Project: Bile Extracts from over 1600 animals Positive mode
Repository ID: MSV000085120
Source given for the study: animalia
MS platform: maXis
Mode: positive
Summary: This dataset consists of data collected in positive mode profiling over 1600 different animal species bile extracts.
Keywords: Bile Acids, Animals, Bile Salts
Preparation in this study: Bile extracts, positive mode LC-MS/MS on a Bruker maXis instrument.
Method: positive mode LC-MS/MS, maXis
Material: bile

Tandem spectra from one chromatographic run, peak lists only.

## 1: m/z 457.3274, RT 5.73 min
dominant (over 70%): [184.0729, 457.3263]
minor (10 to 30%): [185.0764]
trace (up to 10%): [104.1075, 125.0019, 161.1313, 222.0305, 313.2740, 455.3122]

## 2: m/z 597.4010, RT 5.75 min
dominant (over 70%): [184.0743]
major (30 to 70%): [385.3453]
minor (10 to 30%): [141.0197, 215.1796, 386.3470]
trace (up to 10%): [104.1077, 125.0003, 135.1197, 185.0748, 189.1649, 203.1784, 243.2115, 257.2235, 367.3358]

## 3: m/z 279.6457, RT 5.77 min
dominant (over 70%): [184.0739]
minor (10 to 30%): [104.1062, 149.0217, 216.9759, 228.9805, 240.1022]
trace (up to 10%): [136.9210, 147.0419, 167.0439, 180.9591, 190.9550, 254.9954, 258.0087, 258.0336]

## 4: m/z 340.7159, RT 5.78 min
dominant (over 70%): [184.0730]
minor (10 to 30%): [185.0773, 258.1111]
trace (up to 10%): [104.1115, 184.0254, 259.1070]

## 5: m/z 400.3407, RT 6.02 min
dominant (over 70%): [400.3401]
major (30 to 70%): [184.0736, 339.2196]
minor (10 to 30%): [124.9982, 144.1013, 163.0146, 239.2365, 331.2141, 337.2010, 341.2678, 357.2354]
trace (up to 10%): [321.2096, 338.2053, 340.2163]

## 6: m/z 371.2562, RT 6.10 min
dominant (over 70%): [184.0737, 283.2551]
major (30 to 70%): [235.1703, 284.2662, 371.2572]
minor (10 to 30%): [97.0631, 125.0021, 135.1145, 161.0974, 163.0134, 175.1139, 175.1452, 217.1586, 310.3045]

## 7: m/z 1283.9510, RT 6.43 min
dominant (over 70%): [184.0729]
major (30 to 70%): [524.3690, 760.5840, 1283.9547]
minor (10 to 30%): [525.3726, 758.5665, 761.5888]
trace (up to 10%): [104.1076, 185.0758, 759.5734, 762.5951, 1281.9335]

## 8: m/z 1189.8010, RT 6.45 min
dominant (over 70%): [184.0726, 524.3681]
major (30 to 70%): [666.4324]
minor (10 to 30%): [104.1073, 525.3738, 667.4331, 1189.7996]
trace (up to 10%): [185.0764, 525.3008, 526.3739, 546.3464, 668.4337, 760.5876, 782.5579]

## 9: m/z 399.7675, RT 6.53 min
dominant (over 70%): [339.2188]
major (30 to 70%): [184.0741, 337.2048, 357.2298]
minor (10 to 30%): [124.9982, 163.0195, 321.2049, 331.2087, 338.2084, 340.2215]
trace (up to 10%): [216.9784, 313.1931, 319.1938, 358.2310]

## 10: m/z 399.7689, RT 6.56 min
dominant (over 70%): [339.2184]
major (30 to 70%): [184.0734, 337.2048, 340.2230, 357.2307]
minor (10 to 30%): [125.0050, 163.0164, 181.0258, 185.0781, 319.1927, 321.2096, 331.2137, 338.1996, 358.2344]

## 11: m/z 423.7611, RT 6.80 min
dominant (over 70%): [184.0734]
major (30 to 70%): [247.0816, 369.1946, 387.2012]
minor (10 to 30%): [163.0143, 331.2128, 339.2142, 343.1899, 351.1803, 361.2039, 370.1970, 419.2230, 419.2589]
trace (up to 10%): [388.2023]

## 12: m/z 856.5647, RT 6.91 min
dominant (over 70%): [184.0723]
minor (10 to 30%): [673.5048, 797.4921]
trace (up to 10%): [185.0747, 674.4905, 798.4951, 856.5697]

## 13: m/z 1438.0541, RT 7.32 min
dominant (over 70%): [184.0740]
major (30 to 70%): [678.4677, 760.5871]
minor (10 to 30%): [679.4807, 761.5869, 1438.0703]
trace (up to 10%): [678.3749, 680.4880, 758.5637, 759.5708, 782.4987, 782.5607, 783.5562]

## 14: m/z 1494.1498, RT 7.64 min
dominant (over 70%): [184.0734]
major (30 to 70%): [734.5714, 760.5837, 1494.1576]
minor (10 to 30%): [732.5577, 733.5565, 735.5721, 761.5878, 762.5880, 1492.1302]
trace (up to 10%): [185.0749, 758.5714, 782.5577, 1491.1278]

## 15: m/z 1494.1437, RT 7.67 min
dominant (over 70%): [184.0722]
major (30 to 70%): [734.5694, 760.5864, 1494.1556]
minor (10 to 30%): [732.5538, 733.5603, 735.5749, 761.5868, 762.5859, 1492.1521]
trace (up to 10%): [185.0796, 736.5793, 758.5807, 1491.1210]

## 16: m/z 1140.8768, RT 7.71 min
dominant (over 70%): [782.5659]
major (30 to 70%): [783.5714]
minor (10 to 30%): [146.9822, 184.0726, 599.5016, 723.4919, 724.4990, 784.5698]
trace (up to 10%): [600.4995, 780.5533]

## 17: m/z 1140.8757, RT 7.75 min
dominant (over 70%): [184.0713]
major (30 to 70%): [782.5664, 783.5741]
minor (10 to 30%): [146.9800, 723.4924, 724.5006, 760.5759, 784.5588]
trace (up to 10%): [185.0764, 599.4955, 600.5000, 734.5811, 756.5419, 761.5773]

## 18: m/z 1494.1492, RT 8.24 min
dominant (over 70%): [184.0722]
major (30 to 70%): [734.5714, 760.5870, 1494.1527]
minor (10 to 30%): [732.5549, 733.5480, 735.5717, 761.5868, 762.5933, 776.5802, 782.5639, 1492.1432]
trace (up to 10%): [185.0752, 772.5449]

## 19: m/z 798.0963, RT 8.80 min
dominant (over 70%): [184.0726]
minor (10 to 30%): [146.9814, 782.5663]
trace (up to 10%): [185.0735, 599.4918, 625.5132, 723.4827, 749.5086, 783.5745, 786.5947, 787.6048]

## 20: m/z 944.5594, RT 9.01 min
dominant (over 70%): [808.5765]
major (30 to 70%): [146.9819, 625.5050, 809.5872]
minor (10 to 30%): [184.0673, 603.5251, 626.5135, 749.4312, 749.5170, 750.4296, 750.5059, 810.5782]
trace (up to 10%): [626.4412, 808.4595]

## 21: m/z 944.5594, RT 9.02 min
dominant (over 70%): [808.5840]
major (30 to 70%): [146.9806, 184.0719, 625.5156, 749.4968, 809.5792]
minor (10 to 30%): [603.5315, 626.5166, 750.5092, 810.5876]
trace (up to 10%): [627.5112, 749.3575, 808.4744, 809.4864]

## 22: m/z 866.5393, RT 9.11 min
dominant (over 70%): [808.5851]
major (30 to 70%): [146.9834, 625.5125, 749.5123, 750.5100, 809.5887]
minor (10 to 30%): [164.9960, 184.0718, 603.5406, 604.5440, 625.4454, 626.5175, 737.4782, 750.4518]

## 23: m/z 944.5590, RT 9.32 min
dominant (over 70%): [808.5841]
major (30 to 70%): [146.9814, 749.5114, 809.5760]
minor (10 to 30%): [625.5167, 626.5167, 750.5084, 810.5970]
trace (up to 10%): [164.9924, 184.0713, 603.5244, 626.4661, 751.5161, 809.4403]

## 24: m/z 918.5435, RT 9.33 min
dominant (over 70%): [146.9811, 782.5693]
major (30 to 70%): [599.5005, 723.4965, 783.5737]
minor (10 to 30%): [184.0727, 577.5151, 599.4321, 600.4944, 724.5071, 782.4474, 784.5736, 808.5822]
trace (up to 10%): [725.5144]

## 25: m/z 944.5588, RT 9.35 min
dominant (over 70%): [808.5834]
major (30 to 70%): [146.9794, 749.5064, 809.5878]
minor (10 to 30%): [625.5169, 626.5197, 750.5112, 810.5746]
trace (up to 10%): [603.5255, 604.5279, 627.5192, 750.4449, 751.5042, 782.5667]

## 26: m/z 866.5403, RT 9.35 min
dominant (over 70%): [146.9813, 808.5787]
major (30 to 70%): [625.5123, 749.5071, 809.5804]
minor (10 to 30%): [603.5312, 626.5104, 750.4976]
trace (up to 10%): [627.5203, 782.5772, 783.5482, 797.5928, 798.5587, 810.6089]

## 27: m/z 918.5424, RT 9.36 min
dominant (over 70%): [782.5679]
major (30 to 70%): [146.9819, 723.4869, 783.5676]
minor (10 to 30%): [164.9937, 184.0718, 577.5310, 578.5152, 599.5022, 600.4730, 600.5115, 724.4975, 782.4440, 808.5950]

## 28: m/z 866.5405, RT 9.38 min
dominant (over 70%): [146.9811, 808.5859]
major (30 to 70%): [625.5214, 749.5161, 809.5881]
minor (10 to 30%): [603.5353, 626.5219, 750.5158, 810.5972]
trace (up to 10%): [603.4867, 604.5284, 625.4399, 751.5150, 798.5471]

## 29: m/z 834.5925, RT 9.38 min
dominant (over 70%): [146.9821, 184.0730]
major (30 to 70%): [649.5195, 651.5237]
minor (10 to 30%): [630.5469, 649.4752, 650.5281, 652.5419, 773.5042, 774.4991, 775.5283, 776.5244, 832.6017, 834.5937]

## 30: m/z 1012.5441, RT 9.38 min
dominant (over 70%): [808.5828]
major (30 to 70%): [146.9805, 809.5865]
minor (10 to 30%): [625.5121, 626.5174, 749.5108, 782.5595, 810.5526, 810.6033, 810.6287]
trace (up to 10%): [750.4714, 750.5015, 809.4021, 876.5684]
